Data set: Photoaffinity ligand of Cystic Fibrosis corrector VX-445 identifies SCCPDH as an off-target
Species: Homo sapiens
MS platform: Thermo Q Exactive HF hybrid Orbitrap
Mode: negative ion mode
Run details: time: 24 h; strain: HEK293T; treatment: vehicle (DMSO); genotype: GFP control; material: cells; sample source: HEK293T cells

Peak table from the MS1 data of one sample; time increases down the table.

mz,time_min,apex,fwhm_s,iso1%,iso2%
509.261,1.29,3.9e4,6,-,-
377.145,1.29,3.9e4,6,-,-
239.092,1.29,3.7e4,8,-,-
405.177,1.29,3.6e4,7,-,-
437.203,1.29,2.5e4,9,-,-
283.155,1.29,2.3e4,5,-,-
100.933,1.30,1.6e5,66,-,-
431.229,1.30,3.7e4,7,-,-
505.266,1.30,3.2e4,7,-,-
271.192,1.30,2.5e4,5,-,-
359.171,1.30,2.5e4,14,-,-
111.044,1.30,2.5e4,12,-,-
167.107,1.30,2.4e4,6,-,-
529.031,1.30,2.3e4,14,-,-
315.007,1.30,2.3e4,15,-,-
299.186,1.30,2.2e4,6,-,-
431.193,1.30,2.2e4,11,-,-
93.009,1.30,7.7e4,4,-,-
227.129,1.30,5.3e4,5,-,-
299.149,1.30,5.2e4,6,-,-
285.171,1.30,2.3e4,7,-,-
170.833,1.30,2.2e4,12,-,-
477.234,1.31,5.0e4,8,-,-
309.153,1.31,4.5e4,4,-,-
437.023,1.31,3.8e4,18,-,-
497.024,1.31,2.4e4,20,-,-
417.177,1.31,2.4e4,9,-,-
283.137,1.31,2.3e4,3,-,-
99.045,1.31,8.5e4,9,-,-
229.144,1.31,6.5e4,6,-,-
347.135,1.31,4.8e4,5,-,-
335.135,1.31,4.7e4,4,-,-
295.137,1.31,2.6e4,4,-,-
289.012,1.31,2.5e4,22,-,-
421.172,1.31,2.4e4,8,-,-
101.933,1.31,2.3e4,15,-,-
219.030,1.31,9.8e4,3,-,-
121.029,1.31,9.5e4,3,-,-
361.151,1.31,6.1e4,6,-,-
188.986,1.31,2.6e4,4,-,-
341.161,1.31,2.5e4,9,-,-
269.140,1.31,2.3e4,9,-,-
215.092,1.32,8.4e4,4,-,-
187.006,1.32,6.7e4,4,-,-
375.166,1.32,4.8e4,12,-,-
146.987,1.32,3.8e4,25,-,-
185.118,1.32,2.8e4,6,-,-
301.129,1.32,2.5e4,12,-,-
201.149,1.32,2.4e4,4,-,-
270.208,1.32,2.3e4,4,-,-
481.030,1.32,2.3e4,8,-,-
139.076,1.32,2.2e4,10,-,-
106.040,1.32,1.3e5,2,-,-
215.128,1.32,7.6e4,4,-,-
283.111,1.32,5.9e4,4,-,-
146.054,1.32,4.5e4,3,-,-
144.045,1.32,4.0e4,3,-,-
319.140,1.32,3.4e4,6,-,-
349.150,1.32,3.2e4,5,-,-
301.166,1.32,2.6e4,6,-,-
287.150,1.32,2.2e4,6,-,-
171.102,1.33,1.4e5,5,11,-
144.923,1.33,5.5e4,68,-,-
135.044,1.33,2.9e4,4,-,-
321.119,1.33,2.9e4,4,-,-
202.993,1.33,2.5e4,37,-,-
153.091,1.33,2.4e4,7,-,-
199.097,1.33,9.1e4,6,-,-
333.119,1.33,4.1e4,5,-,-
213.113,1.33,3.9e4,6,-,-
95.050,1.33,2.3e4,9,-,-
213.015,1.34,8.2e4,4,-,-
155.071,1.34,6.6e4,7,-,-
87.009,1.34,6.5e4,12,-,-
315.145,1.34,4.8e4,7,-,-
155.107,1.34,3.8e4,4,-,-
307.159,1.34,3.1e4,3,-,-
291.145,1.34,2.3e4,3,-,-
187.133,1.34,4.3e4,5,-,-
172.991,1.35,5.9e4,4,-,-
305.124,1.35,4.5e4,5,-,-
257.139,1.35,3.6e4,7,-,-
162.982,1.35,3.5e4,18,-,-
257.103,1.35,3.4e4,9,-,-
347.171,1.35,3.1e4,10,-,-
379.161,1.35,3.0e4,6,-,-
257.005,1.35,2.4e4,24,-,-
539.271,1.35,2.2e4,9,-,-
241.108,1.35,1.0e5,6,-,-
113.060,1.35,5.4e4,9,-,-
465.234,1.35,4.3e4,7,-,-
421.208,1.35,3.6e4,5,-,-
271.119,1.35,3.4e4,12,-,-
286.996,1.35,2.9e4,22,-,-
369.035,1.35,2.3e4,18,-,-
345.155,1.36,1.2e5,4,18,-
333.156,1.36,9.4e4,5,17,-
407.192,1.36,6.8e4,6,24,-
391.198,1.36,6.6e4,7,22,-
493.229,1.36,6.3e4,10,22,-
227.092,1.36,5.4e4,6,-,-
127.039,1.36,4.5e4,6,-,-
97.066,1.36,4.5e4,11,-,-
363.166,1.36,3.3e4,9,-,-
567.267,1.36,2.5e4,12,-,-
365.182,1.36,2.3e4,6,-,-
201.113,1.36,1.3e5,5,-,-
317.124,1.36,1.0e5,4,15,-
419.192,1.36,1.0e5,10,24,-
173.118,1.36,5.9e4,6,-,-
176.998,1.36,4.2e4,21,-,-
393.177,1.36,2.7e4,5,-,-
335.013,1.36,2.3e4,20,-,-
375.202,1.36,2.2e4,9,-,-
212.998,1.36,2.2e4,3,-,-
289.129,1.37,8.5e4,6,-,-
481.229,1.37,4.5e4,5,-,-
317.161,1.37,7.5e4,7,-,-
188.100,1.38,4.7e4,4,-,-
106.041,1.38,1.7e5,2,-,-
228.160,1.38,9.4e4,4,-,-
185.081,1.38,7.4e4,8,-,-
273.135,1.38,6.4e4,8,-,-
152.996,1.38,4.6e4,27,-,-
157.086,1.38,3.3e4,8,-,-
125.096,1.38,2.8e4,6,-,-
108.045,1.38,3.5e4,4,-,-
239.129,1.38,3.1e4,4,-,-
331.140,1.39,4.2e4,7,-,-
135.970,1.39,6.9e4,4,-,-
128.996,1.39,3.0e4,25,-,-
236.096,1.40,1.0e5,3,-,-
106.041,1.41,1.1e5,2,-,-
214.145,1.41,9.5e4,3,15,-
159.102,1.41,4.4e4,4,-,-
329.161,1.41,3.2e4,11,-,-
287.114,1.42,3.4e4,6,-,-
274.996,1.42,2.3e4,14,-,-
180.878,1.43,4.0e4,2,-,-
331.023,1.43,2.4e4,20,-,-
169.086,1.43,2.3e4,14,-,-
178.880,1.43,9.5e4,3,-,-
170.985,1.43,9.1e4,3,-,-
255.088,1.43,4.9e4,6,-,-
157.872,1.43,2.7e4,4,-,-
173.081,1.44,2.0e5,7,-,-
740.548,1.44,1.2e5,4,42,10
155.873,1.44,7.3e4,6,-,-
200.129,1.44,2.8e4,3,-,-
172.982,1.44,2.8e4,3,-,-
223.020,1.44,2.7e4,18,-,-
259.119,1.45,6.3e4,13,-,-
127.076,1.45,2.7e4,9,-,-
261.134,1.46,5.0e4,4,-,-
301.121,1.46,2.6e4,3,-,-
509.008,1.46,2.5e4,4,-,-
527.035,1.46,2.2e4,11,-,-
409.273,1.46,5.2e4,3,30,-
371.059,1.46,5.2e4,4,-,-
364.995,1.46,4.8e4,2,-,-
776.547,1.46,4.8e4,4,42,-
478.258,1.46,4.7e4,3,-,-
566.311,1.46,3.1e4,3,-,-
466.997,1.46,3.1e4,4,-,-
401.107,1.46,2.8e4,3,-,-
694.432,1.46,2.7e4,3,-,-
797.606,1.46,2.7e4,5,55,-
437.304,1.46,2.4e4,3,-,-
563.016,1.46,2.3e4,4,-,-
363.029,1.46,2.3e4,8,-,-
540.331,1.47,1.5e5,3,26,-
483.152,1.47,6.2e4,3,27,-
509.288,1.47,5.8e4,3,30,-
526.352,1.47,4.1e4,3,-,-
409.236,1.47,3.7e4,3,-,-
495.029,1.47,3.6e4,4,-,-
491.017,1.47,3.1e4,3,-,-
545.026,1.47,2.4e4,20,-,-
485.338,1.47,1.8e5,3,24,-
506.289,1.47,1.3e5,3,27,-
186.113,1.47,1.1e5,3,-,-
391.290,1.47,8.3e4,3,-,-
572.385,1.47,7.7e4,3,-,-
528.274,1.47,5.8e4,3,-,-
171.066,1.47,5.2e4,8,-,-
594.342,1.47,4.7e4,4,34,-
478.294,1.47,4.7e4,3,36,-
241.072,1.47,4.6e4,4,-,-
568.363,1.47,4.1e4,3,-,-
395.257,1.47,3.5e4,4,-,-
136.862,1.47,3.3e4,2,-,-
477.038,1.47,3.0e4,4,-,-
511.183,1.47,2.9e4,3,-,-
471.009,1.47,2.8e4,5,-,-
499.004,1.47,2.8e4,6,-,-
444.995,1.47,2.7e4,4,-,-
531.010,1.47,2.6e4,4,-,-
210.884,1.47,2.6e4,2,-,-
249.078,1.47,2.5e4,2,-,-
299.919,1.47,2.2e4,3,-,-
436.283,1.47,2.2e4,3,-,-
137.024,1.48,1.8e5,10,8,-
159.066,1.48,1.8e5,6,8,-
207.012,1.48,1.4e5,3,11,-
566.347,1.48,9.3e4,3,30,-
367.003,1.48,7.9e4,4,-,-
226.978,1.48,7.2e4,2,-,-
431.016,1.48,7.1e4,4,-,-
199.170,1.48,7.0e4,3,-,-
417.000,1.48,6.1e4,4,-,-
538.315,1.48,4.9e4,3,-,-
552.274,1.48,4.6e4,3,-,-
445.032,1.48,4.0e4,4,-,-
285.126,1.48,3.9e4,3,-,-
513.019,1.48,3.7e4,4,-,-
427.005,1.48,3.7e4,4,-,-
459.011,1.48,3.5e4,4,-,-
185.027,1.48,3.0e4,3,-,-
477.002,1.48,3.0e4,3,-,-
123.901,1.48,2.7e4,3,-,-
512.299,1.48,2.6e4,3,-,-
802.563,1.48,2.6e4,4,-,-
480.310,1.48,2.5e4,4,-,-
441.021,1.48,2.5e4,4,-,-
461.026,1.48,2.4e4,10,-,-
287.084,1.48,2.4e4,4,-,-
411.010,1.48,2.4e4,19,-,-
293.179,1.48,2.2e4,2,-,-
224.803,1.48,6.7e4,3,-,-
93.034,1.48,6.5e4,11,-,-
449.007,1.48,5.6e4,4,-,-
463.023,1.48,5.1e4,4,-,-
413.025,1.48,5.0e4,4,-,-
229.108,1.48,3.4e4,9,-,-
452.278,1.48,2.8e4,3,-,-
447.011,1.48,2.7e4,4,-,-
415.005,1.48,2.4e4,4,-,-
412.989,1.48,2.2e4,4,-,-
554.289,1.48,2.2e4,3,-,-
248.960,1.48,2.1e4,3,-,-
126.904,1.49,8.4e4,8,-,-
524.300,1.49,7.2e4,4,24,-
481.013,1.49,5.5e4,4,-,-
115.076,1.49,5.4e4,4,-,-
384.994,1.49,4.8e4,4,-,-
226.801,1.49,3.7e4,3,-,-
394.999,1.49,2.9e4,4,-,-
362.993,1.49,2.9e4,3,-,-
395.035,1.49,2.5e4,5,-,-
173.046,1.49,2.5e4,3,-,-
397.014,1.49,2.4e4,4,-,-
473.026,1.49,2.3e4,4,-,-
399.010,1.49,8.6e4,4,-,-
381.019,1.49,5.7e4,5,-,-
171.012,1.49,5.4e4,4,-,-
349.013,1.49,4.5e4,9,-,-
334.998,1.49,4.4e4,6,-,-
317.007,1.49,4.1e4,16,-,-
199.007,1.49,3.7e4,4,-,-
382.999,1.49,2.5e4,3,-,-
377.008,1.49,2.3e4,6,-,-
350.993,1.49,2.3e4,4,-,-
599.321,1.49,1.4e5,4,29,-
302.991,1.49,2.8e4,5,-,-
409.014,1.49,2.6e4,5,-,-
522.284,1.49,2.5e4,3,-,-
379.004,1.49,2.4e4,5,-,-
427.041,1.49,2.2e4,6,-,-
597.305,1.50,4.4e4,4,-,-
213.077,1.50,2.5e4,11,-,-
307.112,1.50,3.9e4,4,-,-
127.000,1.51,2.7e4,8,-,-
115.039,1.51,4.5e4,7,-,-
201.076,1.53,6.7e4,12,-,-
96.970,1.53,3.6e4,14,-,-
106.041,1.53,2.3e4,3,-,-
177.903,1.53,2.2e4,9,-,-
165.019,1.54,8.6e4,13,10,-
121.029,1.55,3.3e4,14,-,-
146.965,1.56,2.3e4,7,-,-
160.841,1.56,9.3e4,8,-,-
164.835,1.56,3.1e4,8,-,-
240.911,1.57,2.6e4,9,-,-
145.050,1.58,1.9e5,6,6,-
106.041,1.58,9.9e4,1,-,-
162.838,1.58,8.3e4,8,-,-
143.071,1.59,7.2e4,7,-,-
157.050,1.60,2.5e4,12,-,-
106.041,1.62,1.1e5,1,-,-
227.053,1.65,2.5e4,4,-,-
117.055,1.66,1.5e5,4,6,-
241.989,1.66,2.8e4,4,-,-
131.071,1.67,1.0e5,8,-,-
101.024,1.67,1.4e5,4,-,-
245.103,1.68,1.5e5,6,-,-
805.582,1.69,3.3e4,10,-,-
830.594,1.70,3.0e4,9,-,-
164.035,1.70,5.0e4,5,-,-
804.578,1.71,7.0e4,10,-,-
716.525,1.71,3.0e4,6,-,-
171.027,1.71,2.2e4,2,-,-
71.014,1.72,3.3e4,5,-,-
797.606,1.72,3.0e4,7,55,-
73.029,1.72,7.0e4,3,-,-
185.962,1.72,2.5e4,3,-,-
742.541,1.72,2.5e4,6,-,-
172.097,1.72,2.3e4,5,-,-
271.001,1.72,2.2e4,17,-,-
106.040,1.73,7.5e4,1,-,-
152.986,1.73,2.9e4,17,-,-
531.010,1.73,2.2e4,12,-,-
776.547,1.73,3.1e4,8,45,-
182.987,1.73,2.5e4,17,-,-
95.025,1.74,2.7e4,11,-,-
215.092,1.74,3.5e4,5,-,-
433.012,1.74,3.4e4,16,-,-
229.072,1.75,3.8e4,6,-,-
87.045,1.75,4.4e4,5,-,-
231.081,1.75,4.0e4,4,-,-
219.087,1.75,3.0e4,5,-,-
129.019,1.76,7.6e4,7,-,-
243.078,1.76,4.4e4,8,-,-
391.289,1.76,2.9e4,3,-,-
125.060,1.76,2.7e4,5,-,-
136.862,1.76,2.6e4,2,-,-
187.061,1.76,1.2e5,5,-,-
146.057,1.76,6.8e4,6,-,-
243.087,1.76,2.5e4,5,-,-
199.007,1.77,5.0e4,5,-,-
145.051,1.77,4.6e4,6,-,-
83.025,1.77,1.9e5,5,-,-
285.001,1.77,5.3e4,7,-,-
317.007,1.77,4.5e4,8,-,-
231.087,1.77,2.9e4,6,-,-
273.098,1.77,2.9e4,6,-,-
463.003,1.77,2.5e4,5,-,-
99.045,1.77,2.1e4,6,-,-
307.112,1.78,2.2e5,5,-,-
503.195,1.78,7.9e4,4,30,-
553.213,1.78,6.4e4,3,29,-
283.067,1.78,4.4e4,6,-,-
248.095,1.78,3.3e4,4,-,-
252.994,1.78,3.1e4,7,-,-
490.188,1.78,2.2e5,4,-,-
171.011,1.78,1.1e5,3,-,-
82.954,1.78,8.5e4,6,-,-
345.018,1.78,8.0e4,5,-,-
202.087,1.78,7.3e4,4,-,-
759.279,1.78,3.1e4,4,-,-
232.932,1.78,3.1e4,9,-,-
127.039,1.78,2.2e4,8,-,-
513.176,1.79,1.2e5,5,35,10
124.991,1.79,9.7e4,5,-,-
187.941,1.79,6.8e4,10,-,-
267.075,1.79,4.8e4,7,-,-
747.568,1.79,3.9e4,5,-,-
526.166,1.79,2.8e4,2,-,-
793.216,1.79,2.8e4,4,63,47
220.988,1.79,2.6e4,6,-,-
528.273,1.79,2.4e4,4,-,-
197.093,1.79,2.3e4,5,-,-
569.024,1.79,2.2e4,16,-,-
281.070,1.79,1.0e5,6,-,-
313.081,1.79,8.0e4,8,-,-
506.289,1.79,5.6e4,3,28,-
299.016,1.79,4.2e4,9,-,-
235.003,1.79,3.4e4,7,-,-
381.019,1.79,3.1e4,11,-,-
84.951,1.79,2.9e4,6,-,-
331.022,1.79,2.8e4,7,-,-
545.026,1.79,2.6e4,9,-,-
302.991,1.79,2.4e4,7,-,-
115.003,1.80,8.6e4,7,-,-
96.960,1.80,7.1e4,5,-,-
432.027,1.80,4.6e4,4,-,-
343.070,1.80,3.8e4,5,-,-
494.194,1.80,3.7e4,4,-,-
180.033,1.80,3.7e4,4,-,-
501.000,1.80,2.6e4,13,-,-
254.990,1.80,2.5e4,15,-,-
269.005,1.80,2.5e4,16,-,-
223.020,1.80,2.4e4,18,-,-
577.032,1.80,2.4e4,12,-,-
391.024,1.80,2.3e4,7,-,-
136.964,1.80,2.2e4,8,-,-
267.010,1.80,4.2e4,8,-,-
308.116,1.80,3.6e4,5,-,-
211.105,1.80,3.0e4,4,-,-
791.216,1.81,3.4e4,4,-,-
117.928,1.81,2.7e4,9,-,-
375.156,1.81,2.5e4,6,-,-
308.089,1.81,3.3e4,5,-,-
212.997,1.81,2.2e4,4,-,-
116.928,1.82,1.8e5,5,-,-
136.862,1.82,3.6e4,3,-,-
106.041,1.82,2.2e5,1,-,-
353.049,1.82,1.8e5,12,-,-
438.167,1.82,4.6e4,3,-,-
204.981,1.83,2.7e4,8,-,-
170.045,1.84,3.8e4,4,-,-
